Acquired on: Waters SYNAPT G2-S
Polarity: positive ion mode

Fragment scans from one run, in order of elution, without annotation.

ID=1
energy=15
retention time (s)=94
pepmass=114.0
Peak m/z	RA
98.4	100
END

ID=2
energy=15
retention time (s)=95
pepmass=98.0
Peak m/z	RA
65.6	100
70.6	99
END

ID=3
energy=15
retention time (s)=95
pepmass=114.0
Peak m/z	RA
72.9	100
END

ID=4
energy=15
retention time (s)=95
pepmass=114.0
Peak m/z	RA
72.9	100
END

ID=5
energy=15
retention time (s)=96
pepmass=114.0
Peak m/z	RA
66.0	100
67.3	70
END

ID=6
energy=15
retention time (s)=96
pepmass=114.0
Peak m/z	RA
114.0	100
END

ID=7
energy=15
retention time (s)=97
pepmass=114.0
Peak m/z	RA
57.5	100
62.3	39
78.7	91
79.2	64
97.9	51
107.6	73
END

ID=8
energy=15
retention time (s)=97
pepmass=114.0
Peak m/z	RA
54.5	93
95.3	89
109.3	100
END

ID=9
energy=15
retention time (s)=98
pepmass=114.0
Peak m/z	RA
67.8	100
81.3	78
END

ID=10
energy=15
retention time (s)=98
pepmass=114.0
Peak m/z	RA
55.6	82
92.3	85
100.1	75
101.5	100
101.8	91
108.1	89
111.4	73
END

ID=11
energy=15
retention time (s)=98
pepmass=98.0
Peak m/z	RA
69.6	100
77.0	40
END

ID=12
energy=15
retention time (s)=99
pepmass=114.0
Peak m/z	RA
58.3	100
58.9	19
61.2	65
63.9	19
68.0	34
END

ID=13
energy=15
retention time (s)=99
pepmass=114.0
Peak m/z	RA
72.9	100
END

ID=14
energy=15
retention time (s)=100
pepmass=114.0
Peak m/z	RA
71.9	89
89.9	100
END

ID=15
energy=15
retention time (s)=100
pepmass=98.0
Peak m/z	RA
64.4	100
END

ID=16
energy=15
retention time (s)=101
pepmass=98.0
Peak m/z	RA
56.9	44
76.2	100
79.4	100
END

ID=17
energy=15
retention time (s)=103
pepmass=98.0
Peak m/z	RA
52.3	41
65.0	49
67.2	100
89.0	87
END

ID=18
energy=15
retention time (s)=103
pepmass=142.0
Peak m/z	RA
98.0	100
137.1	95
END

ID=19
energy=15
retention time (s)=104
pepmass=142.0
Peak m/z	RA
72.9	100
END

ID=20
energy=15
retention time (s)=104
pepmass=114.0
Peak m/z	RA
70.3	56
73.7	71
78.2	85
91.1	100
110.5	54
END

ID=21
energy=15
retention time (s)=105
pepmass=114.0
Peak m/z	RA
76.5	68
77.9	100
86.0	68
END

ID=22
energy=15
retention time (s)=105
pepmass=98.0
Peak m/z	RA
67.3	100
81.0	73
END

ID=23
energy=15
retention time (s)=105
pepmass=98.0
Peak m/z	RA
80.6	100
END

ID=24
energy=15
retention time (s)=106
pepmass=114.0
Peak m/z	RA
70.5	83
114.0	100
END

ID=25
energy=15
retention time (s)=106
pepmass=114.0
Peak m/z	RA
62.3	56
64.8	100
89.0	100
103.6	47
111.6	79
END

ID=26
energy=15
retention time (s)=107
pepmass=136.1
Peak m/z	RA
51.0	26
91.1	100
97.0	21
107.0	35
108.2	15
117.0	22
121.6	27
END

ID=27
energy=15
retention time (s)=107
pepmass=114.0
Peak m/z	RA
75.3	100
113.7	43
END

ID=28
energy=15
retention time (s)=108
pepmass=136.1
Peak m/z	RA
91.1	88
93.0	98
119.0	100
END

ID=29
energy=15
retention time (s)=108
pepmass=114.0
Peak m/z	RA
68.2	100
101.0	33
END

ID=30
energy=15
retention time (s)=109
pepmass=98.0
Peak m/z	RA
67.0	100
END

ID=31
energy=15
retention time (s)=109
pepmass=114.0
Peak m/z	RA
62.1	100
66.5	88
END

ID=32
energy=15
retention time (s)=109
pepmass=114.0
Peak m/z	RA
58.5	14
58.7	100
59.7	22
61.4	20
76.8	25
81.7	13
86.7	18
96.9	37
100.0	8
114.0	14
END

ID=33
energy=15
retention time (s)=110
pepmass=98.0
Peak m/z	RA
81.0	100
END

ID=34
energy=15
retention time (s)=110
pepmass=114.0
Peak m/z	RA
72.6	52
84.6	100
101.8	52
102.9	66
END

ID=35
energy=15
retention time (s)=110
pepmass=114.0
Peak m/z	RA
66.3	100
69.4	100
END

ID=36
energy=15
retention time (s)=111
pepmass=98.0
Peak m/z	RA
52.9	100
53.0	83
93.9	91
END

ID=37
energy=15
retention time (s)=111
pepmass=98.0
Peak m/z	RA
55.5	89
86.7	100
90.2	59
98.0	70
END

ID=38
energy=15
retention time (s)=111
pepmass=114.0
Peak m/z	RA
52.9	100
END

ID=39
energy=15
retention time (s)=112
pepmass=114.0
Peak m/z	RA
111.4	100
END

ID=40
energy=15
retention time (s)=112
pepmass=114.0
Peak m/z	RA
59.1	28
59.3	100
83.9	39
90.3	67
95.7	27
99.2	45
104.7	33
END

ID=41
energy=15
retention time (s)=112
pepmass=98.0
Peak m/z	RA
93.6	100
END

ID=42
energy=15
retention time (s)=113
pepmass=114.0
Peak m/z	RA
60.4	16
63.2	14
77.0	100
86.8	31
101.8	18
105.0	25
106.6	42
107.7	18
108.4	16
110.0	13
END

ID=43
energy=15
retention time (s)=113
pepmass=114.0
Peak m/z	RA
87.1	100
END

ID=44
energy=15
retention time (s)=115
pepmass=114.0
Peak m/z	RA
85.2	46
97.3	100
END

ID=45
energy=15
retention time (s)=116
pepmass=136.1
Peak m/z	RA
52.8	42
57.3	84
87.9	25
91.1	93
93.9	98
95.5	52
107.3	45
119.5	25
128.7	100
132.7	88
132.9	32
END

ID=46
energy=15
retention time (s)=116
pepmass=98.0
Peak m/z	RA
53.7	61
81.3	100
END

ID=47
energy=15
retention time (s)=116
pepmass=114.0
Peak m/z	RA
114.1	100
END

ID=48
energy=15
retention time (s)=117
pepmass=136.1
Peak m/z	RA
58.1	81
106.9	100
END

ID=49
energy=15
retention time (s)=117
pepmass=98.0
Peak m/z	RA
53.1	33
54.5	85
72.3	63
80.0	69
88.5	100
END

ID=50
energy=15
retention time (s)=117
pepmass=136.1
Peak m/z	RA
60.5	100
91.0	65
97.0	86
136.1	61
END

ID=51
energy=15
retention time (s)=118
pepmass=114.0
Peak m/z	RA
108.5	100
END

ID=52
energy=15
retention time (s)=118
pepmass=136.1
Peak m/z	RA
91.1	85
107.0	100
118.1	37
END

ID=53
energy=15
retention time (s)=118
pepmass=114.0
Peak m/z	RA
59.3	100
END

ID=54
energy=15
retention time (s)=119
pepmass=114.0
Peak m/z	RA
81.7	97
86.6	46
96.0	100
END

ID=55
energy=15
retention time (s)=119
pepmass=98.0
Peak m/z	RA
54.5	80
59.4	100
END

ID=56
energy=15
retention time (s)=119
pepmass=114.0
Peak m/z	RA
84.3	100
87.4	52
99.9	81
100.5	88
105.0	48
END

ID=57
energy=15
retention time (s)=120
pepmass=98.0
Peak m/z	RA
52.0	100
68.2	90
END

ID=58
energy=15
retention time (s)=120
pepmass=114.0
Peak m/z	RA
72.9	56
73.9	100
END

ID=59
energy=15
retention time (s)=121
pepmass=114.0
Peak m/z	RA
72.9	100
END

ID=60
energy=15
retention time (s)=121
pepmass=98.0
Peak m/z	RA
53.3	100
END
